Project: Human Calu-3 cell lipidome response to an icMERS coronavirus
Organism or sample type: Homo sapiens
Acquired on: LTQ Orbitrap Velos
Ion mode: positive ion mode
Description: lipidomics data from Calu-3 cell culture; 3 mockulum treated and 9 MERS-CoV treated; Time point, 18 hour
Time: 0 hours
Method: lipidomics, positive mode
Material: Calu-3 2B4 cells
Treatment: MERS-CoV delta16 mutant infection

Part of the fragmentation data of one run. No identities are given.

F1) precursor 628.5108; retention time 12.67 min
DOMINANT [>60%]: 516.4188 | MAJOR [25-60%]: 489.4047 | MINOR [5-25%]: 140.1274 474.3867 490.4853 515.5267 517.4087 611.5312 | TRACE [<5%]: 377.2929 527.3722

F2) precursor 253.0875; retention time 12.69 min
DOMINANT [>60%]: 235.1529 | MAJOR [25-60%]: 194.9915 211.0371 | MINOR [5-25%]: 59.0642 138.1736 151.1006 153.1237 154.9846 169.0950 175.1322 177.0306 179.1146 193.0062 196.1569 197.1332 207.2422 217.1542 236.1688

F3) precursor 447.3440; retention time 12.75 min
DOMINANT [>60%]: 141.1443 289.0805 431.1257 | MAJOR [25-60%]: 99.0191 307.2003 429.3592 430.2652 | MINOR [5-25%]: 85.0263 149.0390 343.1297 363.0663 364.7737 387.2475 389.3328 401.4742 402.8998 411.3286 412.2335

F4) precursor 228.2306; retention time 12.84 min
DOMINANT [>60%]: 210.2597 211.1722 | MAJOR [25-60%]: 170.1812 | MINOR [5-25%]: 86.0421 88.0376 126.1256 128.0415 153.0249 158.1105 168.1040 171.0365 173.1757 182.1633 184.1787 186.1723 192.0711 193.0777 200.0798

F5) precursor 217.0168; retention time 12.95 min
DOMINANT [>60%]: 155.0939 156.9796 173.0721 199.0861 | MAJOR [25-60%]: 161.1539 175.9195 | MINOR [5-25%]: 95.1106 110.9753 129.0101 135.1135 147.0356 149.0406 158.0318 175.1411 189.1456 200.0067 | TRACE [<5%]: 120.9663 194.0033

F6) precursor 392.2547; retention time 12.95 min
DOMINANT [>60%]: 307.1835 308.1860 | MINOR [5-25%]: 290.1812 306.1803 374.2423 | TRACE [<5%]: 309.1700 364.2503

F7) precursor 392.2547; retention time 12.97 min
DOMINANT [>60%]: 374.3020 | MAJOR [25-60%]: 308.2150 | MINOR [5-25%]: 290.2028 307.2388 | TRACE [<5%]: 309.1907

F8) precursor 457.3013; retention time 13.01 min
DOMINANT [>60%]: 399.2236 | MAJOR [25-60%]: 439.3582 | MINOR [5-25%]: 305.1846 316.9298 337.2766 371.2182 372.0797 373.1657 375.0122 383.2885 397.1816 413.1708 425.2390 427.2764 440.4283 | TRACE [<5%]: 325.2097 355.3015 358.6727

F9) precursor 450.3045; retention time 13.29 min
DOMINANT [>60%]: 392.2948 | MAJOR [25-60%]: 432.3394 | MINOR [5-25%]: 348.7064 349.4197 361.2455 365.0706 365.9977 390.1843 391.2929 414.3707 418.6941 433.3199 441.9815 | TRACE [<5%]: 388.8600 393.4778 406.1591 407.0592 409.2114

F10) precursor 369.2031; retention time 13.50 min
DOMINANT [>60%]: 247.1128 351.3157 | MAJOR [25-60%]: 337.1899 | MINOR [5-25%]: 149.0568 191.1446 205.2347 284.9677 295.2034 309.1965 311.0601 313.2385 327.1389 333.2840 352.4008 | TRACE [<5%]: 171.0460 287.0619 323.2911 325.3761

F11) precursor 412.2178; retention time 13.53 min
DOMINANT [>60%]: 355.1489 356.1569 412.2191 | MINOR [5-25%]: 313.1513 | TRACE [<5%]: 257.0887 369.2135

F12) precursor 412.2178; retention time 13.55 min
DOMINANT [>60%]: 356.1611 | MAJOR [25-60%]: 355.1685 | MINOR [5-25%]: 313.1314 357.1190 369.2355

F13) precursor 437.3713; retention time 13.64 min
DOMINANT [>60%]: 419.3868 420.3806 | MAJOR [25-60%]: 392.2324 402.3301 | MINOR [5-25%]: 377.1174 384.3216 | TRACE [<5%]: 367.3821 379.2551 385.3479 403.4288

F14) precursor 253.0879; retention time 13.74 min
DOMINANT [>60%]: 235.1399 | MAJOR [25-60%]: 192.9765 211.0083 | MINOR [5-25%]: 59.0155 109.0728 123.1113 151.1049 195.0668 196.1924 197.0934 207.0850 217.2244 236.1501 | TRACE [<5%]: 95.0806 99.1124 175.1050 177.0619 178.1367

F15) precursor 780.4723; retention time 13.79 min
DOMINANT [>60%]: 763.3728 | MAJOR [25-60%]: 390.2924 696.5068 737.4897 751.7488 764.4548 | MINOR [5-25%]: 587.3019 596.2086 635.4626 666.9252 683.4933 689.5880 697.1912 699.9149 721.1036 723.5840 734.5583 759.0131

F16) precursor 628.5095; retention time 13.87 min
DOMINANT [>60%]: 516.4550 | MINOR [5-25%]: 474.4572 489.4373 515.4933 517.4638 | TRACE [<5%]: 377.2939 544.2866 610.4378 611.5854 613.6569

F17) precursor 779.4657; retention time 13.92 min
DOMINANT [>60%]: 580.6501 594.6411 737.2413 761.4819 | MAJOR [25-60%]: 661.6626 681.6227 695.5292 719.4669 721.7692 735.8446 743.3582 762.4351 | MINOR [5-25%]: 403.3099 462.4532 693.9942 717.6701 721.0791 751.4406

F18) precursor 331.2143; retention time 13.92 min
DOMINANT [>60%]: 331.2148 | MINOR [5-25%]: 98.9837 128.9529 149.0592 | TRACE [<5%]: 94.9176 117.9359 128.0318 166.8447 203.1032 287.2000 313.2145 323.9888

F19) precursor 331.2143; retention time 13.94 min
DOMINANT [>60%]: 313.2459 | MAJOR [25-60%]: 253.1310 255.0627 275.1078 287.0041 | MINOR [5-25%]: 149.1676 177.0071 203.1560 204.8916 219.1620 229.1170 247.1146 271.2242 274.2932 285.2669 295.2324 303.2676 314.3039

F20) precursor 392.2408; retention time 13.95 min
DOMINANT [>60%]: 392.2434 | MAJOR [25-60%]: 307.1835 308.1857 | MINOR [5-25%]: 306.1802 | TRACE [<5%]: 364.2480 374.2418

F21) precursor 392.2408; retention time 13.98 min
DOMINANT [>60%]: 307.1821 308.1946 374.2591 | MAJOR [25-60%]: 306.1821 | MINOR [5-25%]: 289.1957 290.1879 309.1750 363.2599 | TRACE [<5%]: 224.1585 364.2829

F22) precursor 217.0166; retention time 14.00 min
DOMINANT [>60%]: 157.0775 173.0323 175.9298 199.0965 | MAJOR [25-60%]: 155.0775 157.9831 | MINOR [5-25%]: 95.0733 109.0810 111.0746 128.9905 147.0291 159.1560 161.1743 171.1165 175.1464 180.1421 189.1078 200.0990

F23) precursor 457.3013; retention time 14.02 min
DOMINANT [>60%]: 399.1760 | MINOR [5-25%]: 371.9713 439.3695 | TRACE [<5%]: 325.1797 373.2103 383.3176 397.0728 401.2103 421.1583 440.2312 449.3777

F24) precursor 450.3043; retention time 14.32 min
DOMINANT [>60%]: 128.9531 391.2240 392.2541 | MAJOR [25-60%]: 308.1978 374.2421 | MINOR [5-25%]: 121.0658 137.8720 153.9375 208.8398 298.7533

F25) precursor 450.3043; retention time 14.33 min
DOMINANT [>60%]: 392.2350 | MINOR [5-25%]: 365.4428 386.9890 390.4767 391.2540 432.3135 433.2915 | TRACE [<5%]: 281.1336 326.1439 378.2750 404.4221 406.2898 407.0410 415.3295

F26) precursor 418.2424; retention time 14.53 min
DOMINANT [>60%]: 372.2508 | MAJOR [25-60%]: 316.1791 317.1235 334.2217 400.2705 401.3002 | MINOR [5-25%]: 306.1632 315.2462 318.2419 332.9857 337.0304 356.1047 358.1311 359.1983 373.4151 383.3228 390.2200 410.2642

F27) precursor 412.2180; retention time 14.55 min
DOMINANT [>60%]: 355.1489 356.1568 412.2191 | MINOR [5-25%]: 313.1513 | TRACE [<5%]: 257.0887 369.2134

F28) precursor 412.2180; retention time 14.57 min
DOMINANT [>60%]: 356.1197 | MAJOR [25-60%]: 355.1458 | MINOR [5-25%]: 313.1313 369.2009

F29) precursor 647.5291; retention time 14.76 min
DOMINANT [>60%]: 508.4490 535.4799 | MAJOR [25-60%]: 600.5516 | MINOR [5-25%]: 526.5089 534.4559 536.5798 601.5999 629.5480 | TRACE [<5%]: 140.0598 396.4141 460.5343 509.4810 630.3367

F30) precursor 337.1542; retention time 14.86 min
DOMINANT [>60%]: 319.2352 | MINOR [5-25%]: 151.0635 191.1510 209.0446 223.1090 249.1637 277.1993 283.2784 295.2217 301.2462 | TRACE [<5%]: 123.0468 163.1125 195.0652 221.1099 251.2191 263.2455 293.0832 309.2291

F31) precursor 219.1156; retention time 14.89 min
DOMINANT [>60%]: 91.0887 201.1031 | MAJOR [25-60%]: 141.0117 163.1652 178.0105 | MINOR [5-25%]: 94.9424 96.9156 107.1132 109.0363 121.0804 135.0391 149.0649 159.1200 175.1376 177.1854 191.1130 202.1199 | TRACE [<5%]: 131.1236

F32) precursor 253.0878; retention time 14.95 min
DOMINANT [>60%]: 235.1758 | MAJOR [25-60%]: 193.0449 195.0934 210.9738 | MINOR [5-25%]: 59.0290 109.0893 111.0913 123.0414 127.0649 141.0558 151.1121 165.0677 175.1458 178.0824 196.1434 207.1967 217.2237 236.1929

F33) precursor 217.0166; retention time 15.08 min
DOMINANT [>60%]: 149.0080 157.0647 199.0582 | MAJOR [25-60%]: 154.9709 173.0746 175.9788 | MINOR [5-25%]: 94.9880 111.0604 147.1065 158.0317 158.9501 161.0092 175.1032 189.1354 | TRACE [<5%]: 98.0142 114.9623 129.1252 200.2050

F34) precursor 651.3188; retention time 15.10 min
DOMINANT [>60%]: 549.4884 633.4601 634.4556 | MAJOR [25-60%]: 295.0557 337.2091 445.3337 511.1305 512.5475 539.4672 545.1464 550.9871 565.9841 575.1191 591.4698 593.2253 603.5032 607.5015 645.0032

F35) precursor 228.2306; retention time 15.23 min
DOMINANT [>60%]: 228.2315 | TRACE [<5%]: 102.0907

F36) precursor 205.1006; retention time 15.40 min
DOMINANT [>60%]: 149.0517 163.9431 | MAJOR [25-60%]: 163.1742 187.0769 | MINOR [5-25%]: 95.0525 109.1159 121.0292 123.1501 135.0417 146.9915 159.1515 160.9763 177.0910 187.9938 189.9553 196.0797 200.0629 200.7855

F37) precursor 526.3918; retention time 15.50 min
DOMINANT [>60%]: 509.4232 | MAJOR [25-60%]: 385.3158 | MINOR [5-25%]: 227.1851 508.4821

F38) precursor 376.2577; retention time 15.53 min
DOMINANT [>60%]: 358.2604 | MAJOR [25-60%]: 293.1513 359.2780 | MINOR [5-25%]: 209.1058 234.1165 252.1355 256.3202 291.1625 291.9557 294.1533 302.2260 303.1871 316.2032 317.1726 319.0127 330.3167 332.1305 340.2970

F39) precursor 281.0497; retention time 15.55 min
DOMINANT [>60%]: 263.2025 | MAJOR [25-60%]: 245.2030 | MINOR [5-25%]: 95.0424 123.0124 161.0208 179.1352 221.1890 223.1399 235.1884 246.2022 264.2874 | TRACE [<5%]: 108.9857 149.0868 155.1819 165.1989 169.1420 197.1519 225.1315

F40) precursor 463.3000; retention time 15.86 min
DOMINANT [>60%]: 463.3013 | MINOR [5-25%]: 128.9527 282.2747 283.2816 303.1809 375.2509 | TRACE [<5%]: 103.9281 341.0143 385.3314 395.3765 443.7906 453.9206

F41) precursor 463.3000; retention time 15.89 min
DOMINANT [>60%]: 405.2401 | MAJOR [25-60%]: 445.3397 454.9226 | MINOR [5-25%]: 403.3289 407.2281 446.2813 | TRACE [<5%]: 265.3135 309.3763 370.7712 375.4006 376.2527 427.4422 444.4956

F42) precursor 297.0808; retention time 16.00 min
DOMINANT [>60%]: 279.2392 281.0534 | MAJOR [25-60%]: 219.0969 | MINOR [5-25%]: 169.1809 181.1459 205.0661 261.2347 280.2730 | TRACE [<5%]: 193.1226 195.1662 237.1073 243.2303 251.2878

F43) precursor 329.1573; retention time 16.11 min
DOMINANT [>60%]: 98.9837 | MAJOR [25-60%]: 187.1109 209.0957 268.2628 | MINOR [5-25%]: 128.9536 149.0589 179.0698 195.0355 226.8848 227.1465 253.0507 255.1200 269.1889 301.1812 310.3094 | TRACE [<5%]: 161.1263 175.9310 268.9544

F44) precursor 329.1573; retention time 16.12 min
DOMINANT [>60%]: 273.0584 311.1675 | MAJOR [25-60%]: 187.0901 213.0277 217.1423 251.0144 252.9733 269.1273 | MINOR [5-25%]: 137.0634 157.0057 174.9873 207.1640 209.0578 255.2253 268.1400 269.9762 271.1776 312.0976

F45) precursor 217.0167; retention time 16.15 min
DOMINANT [>60%]: 157.1079 199.0607 | MAJOR [25-60%]: 155.0735 173.0984 189.1673 | MINOR [5-25%]: 128.9404 139.0027 157.9716 175.1650 175.9997 | TRACE [<5%]: 125.0747 149.0853

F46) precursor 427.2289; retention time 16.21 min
DOMINANT [>60%]: 269.1512 371.2454 | MAJOR [25-60%]: 271.1617 313.2596 327.2771 340.1590 367.2733 409.2607 | MINOR [5-25%]: 128.9496 185.1852 287.2382 297.1223 315.3059 328.2389 354.3367 355.2785 372.2697 410.3109

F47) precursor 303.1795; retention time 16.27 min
DOMINANT [>60%]: 285.2394 | MAJOR [25-60%]: 219.1164 247.1546 257.2095 | MINOR [5-25%]: 135.0465 148.9795 163.1323 165.0470 175.1584 181.1302 201.0964 220.0993 220.9734 243.2173 245.1360 261.2204 267.2699 275.2177

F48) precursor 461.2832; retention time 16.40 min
DOMINANT [>60%]: 443.2450 | MAJOR [25-60%]: 444.2892 | MINOR [5-25%]: 140.9712 289.1717 304.2722 307.1984 321.2666 339.1532 348.2844 349.2273 375.9514 377.0533 379.2554 401.2953 403.3057 405.2292 415.3748 425.3803

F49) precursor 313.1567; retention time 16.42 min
DOMINANT [>60%]: 217.0589 295.1111 | MAJOR [25-60%]: 284.2626 | MINOR [5-25%]: 90.9976 148.9758 235.0389 253.1439 257.1421 270.2432 285.2694 294.3379 | TRACE [<5%]: 172.0287 190.9415 239.1760 277.1876 296.2515

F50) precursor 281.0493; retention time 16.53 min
DOMINANT [>60%]: 263.1994 | MAJOR [25-60%]: 245.1806 264.2504 | MINOR [5-25%]: 235.2538 246.1478 | TRACE [<5%]: 149.0751 151.1350 163.1419 165.1261 169.0718 205.1450 207.1262 221.2455 225.1654 239.2004

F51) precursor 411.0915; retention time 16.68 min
DOMINANT [>60%]: 393.3421 | MAJOR [25-60%]: 351.2827 392.2703 394.3752 | MINOR [5-25%]: 217.0016 243.1871 256.2370 289.2852 329.3192 337.3032 352.0216 353.1924 354.3269 355.2086 365.3230 369.3531 375.3823 378.4279

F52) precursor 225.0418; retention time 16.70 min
DOMINANT [>60%]: 207.1678 208.9633 | MINOR [5-25%]: 95.0731 109.1010 111.0822 124.0643 165.1516 167.1820 179.0930 183.0443 183.9799 189.1469 197.1720 208.1454 211.0120 | TRACE [<5%]: 123.0899 137.0564 151.1085

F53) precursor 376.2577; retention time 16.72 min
DOMINANT [>60%]: 293.3007 358.2720 359.2511 | MAJOR [25-60%]: 302.2610 | MINOR [5-25%]: 209.1252 254.2635 255.2350 288.2356 290.9605 292.1649 294.3468 303.3606 316.2937 317.0291 319.1151 331.3063 332.1758 341.2807

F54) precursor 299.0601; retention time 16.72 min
DOMINANT [>60%]: 270.2786 271.2814 | MINOR [5-25%]: 135.1160 141.1171 149.0581 199.0718 227.1394 236.8320 239.1364 281.1905 283.0478

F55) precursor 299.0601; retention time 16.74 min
DOMINANT [>60%]: 281.2773 283.1035 | MINOR [5-25%]: 199.1171 239.1363 253.2145 257.2184 263.2528 264.2525 | TRACE [<5%]: 115.1383 135.1469 152.8732 241.1066 243.2106 245.1454 250.9050 254.8109

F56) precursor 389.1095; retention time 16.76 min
DOMINANT [>60%]: 128.9533 | MAJOR [25-60%]: 123.0799 123.1152 206.9765 269.2459 362.8863 371.2946 | MINOR [5-25%]: 124.8425 146.0999 156.9825 160.8308 212.0180 264.8020 305.1765 317.9937

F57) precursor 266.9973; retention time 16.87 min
DOMINANT [>60%]: 224.9784 | MAJOR [25-60%]: 223.9777 | MINOR [5-25%]: 169.0852 227.9253 237.9199 | TRACE [<5%]: 95.0850 98.9836 109.1012 123.0805 123.1163 249.2193

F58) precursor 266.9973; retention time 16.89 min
DOMINANT [>60%]: 249.1758 | MAJOR [25-60%]: 231.2329 248.2817 | MINOR [5-25%]: 109.1043 123.0502 127.0516 137.0032 151.0950 165.1139 169.1190 191.2374 203.2137 207.0680 209.0568 211.0833 221.2335 225.1171 | TRACE [<5%]: 112.0852

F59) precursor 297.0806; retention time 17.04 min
DOMINANT [>60%]: 279.1653 281.0748 | MAJOR [25-60%]: 219.1773 | MINOR [5-25%]: 123.0728 137.0760 151.0936 177.1778 179.0783 191.1437 193.0696 233.1713 251.2349 261.2550 280.1950 | TRACE [<5%]: 110.9977 165.1682 205.1523 237.2124

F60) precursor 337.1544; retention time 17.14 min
DOMINANT [>60%]: 319.2661 | MINOR [5-25%]: 109.1391 191.1768 193.1210 259.2863 277.1671 279.2523 281.2570 291.2463 293.3231 295.2626 301.2488 | TRACE [<5%]: 123.0443 151.1235 207.1467 215.1439 223.1824 261.2948

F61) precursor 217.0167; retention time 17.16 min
DOMINANT [>60%]: 156.9728 173.0544 199.1428 | MAJOR [25-60%]: 155.0743 158.0435 175.9872 | MINOR [5-25%]: 111.0501 114.0568 115.1289 128.9439 161.2026 175.1211 189.2214 | TRACE [<5%]: 130.0996 133.0739 182.1109

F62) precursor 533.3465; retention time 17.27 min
DOMINANT [>60%]: 515.3558 | MAJOR [25-60%]: 195.0490 516.4499 | MINOR [5-25%]: 318.2447 392.4664 409.2943 441.3281 448.0632 449.0125 459.4443 471.4704 473.3422 475.4382 477.3948 487.4431 489.6515 524.8337 525.5109

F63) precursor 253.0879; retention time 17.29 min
DOMINANT [>60%]: 235.1739 | MAJOR [25-60%]: 210.9929 | MINOR [5-25%]: 59.0043 95.0590 97.1210 109.1071 123.0460 137.0278 139.1317 151.1540 165.0856 179.1623 192.9794 195.0990 196.2232 207.2364 217.1189 236.1425

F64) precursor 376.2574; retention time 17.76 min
DOMINANT [>60%]: 358.3332 | MAJOR [25-60%]: 291.1465 293.2404 359.3703 | MINOR [5-25%]: 163.0946 277.3079 289.3165 292.1049 294.3394 302.2375 305.2164 316.1114 317.1745 319.0059 320.0873 332.3254 334.2212 341.3047

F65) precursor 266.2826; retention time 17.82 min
DOMINANT [>60%]: 248.1949 | MAJOR [25-60%]: 249.2586 | MINOR [5-25%]: 81.0870 83.0203 95.0895 97.1215 111.0565 123.0833 137.0972 165.0569 175.1721 178.0854 193.1258 206.1238 207.0913 208.1549 224.2575 230.2059

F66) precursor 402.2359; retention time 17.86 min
DOMINANT [>60%]: 318.1989 384.4329 385.3563 | MAJOR [25-60%]: 283.3209 383.4267 | MINOR [5-25%]: 100.1119 217.1411 274.3244 306.2103 317.0331 325.2234 342.3485 345.7587 359.0286 360.0706 366.4199 367.2559 374.4557

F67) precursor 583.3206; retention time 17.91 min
DOMINANT [>60%]: 565.3228 | MAJOR [25-60%]: 341.3680 | MINOR [5-25%]: 309.2325 523.2075 525.4003 539.8740 566.3079 | TRACE [<5%]: 421.3578 495.2021 497.2806 498.9563 539.1799

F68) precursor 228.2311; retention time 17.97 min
DOMINANT [>60%]: 210.0956 211.1820 | MAJOR [25-60%]: 128.1599 186.0313 192.0684 193.2394 | MINOR [5-25%]: 87.9992 109.1081 111.1315 122.0033 153.0107 164.0860 165.9149 168.1084 169.0339 170.1062 185.1811 186.9411

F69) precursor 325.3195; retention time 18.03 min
DOMINANT [>60%]: 307.2049 | MAJOR [25-60%]: 284.2658 | MINOR [5-25%]: 183.1587 251.1681 265.0577 266.1216 267.1128 279.2520 283.2570 289.2785 308.2664 | TRACE [<5%]: 97.0145 137.1237 207.0070 247.2214 269.2350 281.1917 297.2634

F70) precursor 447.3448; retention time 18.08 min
DOMINANT [>60%]: 289.0416 429.3287 | MAJOR [25-60%]: 84.9756 141.0418 221.1406 307.1173 309.2106 327.2306 402.3045 430.3201 431.0790 447.3499 | MINOR [5-25%]: 99.0782 149.0377 362.9727 389.2011 391.3060 401.3701

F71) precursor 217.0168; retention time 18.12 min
DOMINANT [>60%]: 155.0638 157.0601 199.0876 | MAJOR [25-60%]: 173.0625 175.9895 | MINOR [5-25%]: 111.1047 114.1521 128.9818 133.1597 158.0404 175.2104 189.1414 | TRACE [<5%]: 104.9095 115.0642 135.1603 161.0555 173.8371 200.1709

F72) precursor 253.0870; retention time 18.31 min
DOMINANT [>60%]: 235.1547 | MAJOR [25-60%]: 195.1008 211.0548 | MINOR [5-25%]: 59.0744 95.0867 109.0729 111.1060 123.0789 137.1287 151.1506 165.0895 169.1093 179.0724 193.0875 196.2294 207.2386 217.2131 236.1271

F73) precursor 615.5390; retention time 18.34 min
DOMINANT [>60%]: 615.5405 | MINOR [5-25%]: 140.1430 476.4051 503.4156 | TRACE [<5%]: 348.2853 364.2814 390.2965 460.4103 461.4135 475.3992 486.4256 501.4111 502.4187

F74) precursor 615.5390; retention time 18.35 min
DOMINANT [>60%]: 503.4806 | MAJOR [25-60%]: 476.4478 | MINOR [5-25%]: 460.4531 477.4911 502.5154 504.4701 598.4886 | TRACE [<5%]: 139.9940 364.3027
